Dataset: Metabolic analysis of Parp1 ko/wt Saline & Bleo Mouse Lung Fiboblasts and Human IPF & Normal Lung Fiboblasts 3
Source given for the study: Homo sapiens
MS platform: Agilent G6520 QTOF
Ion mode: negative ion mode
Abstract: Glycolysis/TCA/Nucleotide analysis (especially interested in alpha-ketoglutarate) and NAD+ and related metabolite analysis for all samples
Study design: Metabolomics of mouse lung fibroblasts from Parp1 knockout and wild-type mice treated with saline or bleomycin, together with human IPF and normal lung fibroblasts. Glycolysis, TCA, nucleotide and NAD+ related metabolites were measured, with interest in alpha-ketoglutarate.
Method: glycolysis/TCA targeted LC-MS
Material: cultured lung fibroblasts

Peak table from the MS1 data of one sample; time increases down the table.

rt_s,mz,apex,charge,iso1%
1130,249.036,2.6e3,-,-
1130,286.910,1.5e3,-,-
1131,345.085,8.5e2,-,-
1132,843.884,2.2e3,-,-
1132,170.906,1.3e3,-,-
1132,288.909,7.2e2,-,-
1133,210.919,2.1e3,-,-
1134,259.023,9.3e2,-,-
1134,1063.020,7.2e2,-,-
1135,270.933,1.3e3,-,-
1135,248.042,8.6e2,-,-
1135,288.903,7.0e2,-,-
1136,212.908,8.7e2,-,-
1137,309.955,2.0e3,-,-
1137,346.804,7.7e2,-,-
1139,742.066,9.8e2,-,-
1139,978.976,7.1e2,-,-
1140,983.996,1.0e3,-,-
1140,330.572,7.2e2,-,-
1141,662.154,1.8e3,1,29
1141,194.946,8.2e2,-,-
1141,227.201,8.0e2,-,-
1142,206.867,7.2e2,-,-
1143,288.923,7.9e2,-,-
1144,147.029,1.8e3,-,-
1144,286.930,1.7e3,-,-
1144,250.972,7.2e2,-,-
1145,302.907,3.1e3,-,-
1145,116.025,2.6e3,-,-
1145,87.008,1.7e3,-,-
1145,304.904,1.6e3,-,-
1145,213.002,1.2e3,-,-
1145,234.994,8.1e2,-,-
1146,340.865,7.2e2,-,-
1147,420.999,1.1e3,-,-
1147,376.838,1.1e3,-,-
1147,176.044,9.5e2,-,-
1147,362.051,7.9e2,-,-
1148,270.935,1.4e3,-,-
1148,266.934,1.1e3,-,-
1148,273.006,9.3e2,-,-
1148,134.039,9.0e2,-,-
1148,378.834,7.6e2,-,-
1148,184.985,7.1e2,-,-
1150,85.029,2.3e3,-,-
1150,402.995,1.2e3,-,-
1150,778.142,1.2e3,1,50
1150,816.094,7.2e2,-,-
1151,616.979,2.3e3,1,26
1151,740.184,1.9e3,1,41
1151,654.936,1.6e3,-,-
1151,369.586,1.5e3,-,-
1151,171.102,1.0e3,-,-
1151,188.902,9.8e2,-,-
1151,264.951,8.2e2,-,-
1151,638.961,7.5e2,-,-
1152,210.916,1.7e3,-,-
1152,284.845,9.4e2,-,-
1152,601.005,7.6e2,-,-
1153,176.982,1.5e3,-,-
1155,192.956,2.4e3,-,-
1157,152.938,1.2e3,-,-
1157,248.040,7.4e2,-,-
1157,233.924,7.4e2,-,-
1158,114.925,9.6e2,-,-
1160,344.032,7.9e2,-,-
1162,248.045,8.1e2,-,-
1162,234.921,7.1e2,-,-
1163,259.020,1.1e3,-,-
1163,651.095,8.4e2,-,-
1165,306.855,9.2e2,-,-
1165,193.055,9.1e2,-,-
1165,470.256,7.6e2,-,-
1166,270.877,1.2e3,-,-
1166,208.071,8.6e2,-,-
1166,194.901,7.4e2,-,-
1166,281.245,7.4e2,-,-
1167,284.267,1.1e3,-,-
1167,134.934,7.4e2,-,-
1168,306.848,7.5e2,-,-
1169,286.839,7.2e2,-,-
1170,135.031,7.8e2,-,-
1171,270.932,1.5e3,-,-
1171,142.997,7.9e2,-,-
1172,261.055,1.6e3,-,-
1172,115.075,9.6e2,-,-
1172,194.946,9.1e2,-,-
1173,94.980,1.6e3,-,-
1173,285.098,1.1e3,-,-
1173,171.136,8.8e2,-,-
1173,299.005,8.3e2,-,-
1174,156.944,9.5e2,-,-
1174,197.040,8.3e2,-,-
1177,230.913,1.2e3,-,-
1177,114.926,9.3e2,-,-
1177,235.179,7.3e2,-,-
1178,284.844,1.2e3,-,-
1178,288.906,1.0e3,-,-
1180,108.901,1.4e3,-,-
1180,304.776,7.4e2,-,-
1181,327.015,7.3e2,-,-
1183,288.910,9.6e2,-,-
1183,236.861,7.3e2,-,-
1183,259.015,7.3e2,-,-
1184,227.200,8.9e2,-,-
1184,121.030,7.5e2,-,-
1185,261.059,1.5e3,-,-
1185,448.001,9.8e2,-,-
1185,402.993,8.0e2,-,-
1185,856.980,7.9e2,-,-
1186,176.983,1.3e3,-,-
1187,441.040,1.7e3,-,-
1187,346.051,8.7e2,-,-
1188,537.908,1.3e3,-,-
1188,208.072,8.5e2,-,-
1189,499.952,8.9e2,-,-
1189,539.905,8.3e2,-,-
1189,344.805,7.5e2,-,-
1190,322.816,7.2e2,-,-
1192,194.945,1.1e3,-,-
1192,958.238,7.2e2,-,-
1194,241.216,1.2e3,-,-
1194,170.905,1.2e3,-,-
1196,136.890,1.0e3,-,-
1196,487.284,1.0e3,-,-
1196,194.938,8.9e2,-,-
1196,143.000,7.7e2,-,-
1199,92.928,9.2e2,-,-
1199,330.898,7.1e2,-,-
1200,270.933,1.6e3,-,-
1200,229.010,1.3e3,-,-
1200,170.908,1.1e3,-,-
1200,306.852,1.0e3,-,-
1201,281.248,9.4e2,-,-
1201,347.041,8.2e2,-,-
1201,327.015,7.7e2,-,-
1202,246.889,2.4e3,-,-
1202,339.029,1.1e3,-,-
1202,115.074,8.6e2,-,-
1203,248.040,1.2e3,-,-
1203,344.029,7.1e2,-,-
1204,248.042,1.4e3,-,-
1204,274.050,9.9e2,-,-
1204,129.090,7.5e2,-,-
1205,230.914,1.3e3,-,-
1206,780.032,1.4e3,-,-
1206,984.004,1.1e3,-,-
1206,344.034,9.3e2,-,-
1206,112.895,8.7e2,-,-
1208,285.099,1.3e3,-,-
1209,286.841,8.3e2,-,-
1209,304.779,7.6e2,-,-
1210,132.938,2.4e3,-,-
1210,168.912,1.8e3,-,-
1210,136.892,1.2e3,-,-
1210,330.901,8.4e2,-,-
1212,248.881,1.6e3,-,-
1212,115.075,9.0e2,-,-
1213,364.884,7.6e2,-,-
1214,188.901,1.1e3,-,-
1215,487.289,8.9e2,-,-
1215,236.862,7.2e2,-,-
1216,270.876,1.3e3,-,-
1216,259.021,1.1e3,-,-
1216,306.852,9.5e2,-,-
1217,285.102,1.2e3,-,-
1217,284.267,1.1e3,-,-
1217,233.922,9.9e2,-,-
1217,450.873,7.9e2,-,-
1217,134.933,7.4e2,-,-
1218,806.230,8.5e2,-,-
1218,171.137,7.4e2,-,-
1219,360.966,9.6e2,-,-
1220,462.063,2.3e3,-,-
1220,500.021,1.6e3,-,-
1220,983.999,1.0e3,-,-
1220,194.944,7.6e2,-,-
1221,170.908,1.0e3,-,-
1222,230.529,1.4e3,-,-
1222,248.044,1.2e3,-,-
1222,250.977,8.0e2,-,-
1222,171.133,8.0e2,-,-
1223,171.100,8.6e2,-,-
1224,193.053,1.0e3,-,-
1224,208.070,8.2e2,-,-
1228,292.890,1.1e3,-,-
1228,170.906,9.0e2,-,-
1229,116.928,8.8e2,-,-
1230,306.075,1.7e3,1,19
1230,116.970,1.3e3,-,-
1231,192.902,1.5e3,-,-
1231,233.926,9.1e2,-,-
1231,156.942,7.0e2,-,-
1232,248.879,1.4e3,-,-
1232,306.855,1.0e3,-,-
1232,968.000,9.8e2,-,-
1232,353.030,7.4e2,-,-
1233,119.136,1.2e3,-,-
1233,114.926,1.0e3,-,-
1233,155.946,9.8e2,-,-
